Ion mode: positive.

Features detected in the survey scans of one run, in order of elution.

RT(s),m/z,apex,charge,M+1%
732,186.058,2.6e5,-,-
732,266.011,2.6e5,-,-
732,113.964,1.6e5,-,-
735,207.985,7.0e5,-,-
735,259.016,6.5e5,-,-
735,286.921,3.9e5,-,-
735,228.986,3.4e5,-,-
735,199.975,2.5e5,-,-
735,271.965,2.3e5,-,-
735,163.133,1.6e5,-,-
738,428.098,1.1e6,-,-
738,189.980,7.1e5,-,-
738,224.012,4.3e5,-,-
738,199.997,3.5e5,-,-
738,191.978,3.0e5,-,-
738,249.970,2.9e5,-,-
738,158.003,2.8e5,-,-
738,330.981,2.8e5,-,-
738,141.958,2.7e5,-,-
738,301.148,2.4e5,-,-
738,262.050,2.2e5,-,-
738,139.988,2.1e5,-,-
738,180.159,1.9e5,-,-
741,214.004,6.0e5,-,-
741,257.968,4.5e5,-,-
741,158.961,4.2e5,-,-
741,263.991,3.3e5,-,-
744,209.154,9.1e5,-,-
744,257.136,7.0e5,-,-
744,235.980,2.6e5,-,-
747,229.141,6.1e5,-,-
750,145.439,1.2e6,-,-
750,169.977,9.0e5,-,-
750,485.696,7.1e5,-,-
750,207.159,6.7e5,-,-
750,252.181,2.4e5,-,-
754,539.259,6.2e5,-,-
760,536.224,1.2e6,-,-
760,385.720,8.5e5,-,-
760,514.711,6.2e5,-,-
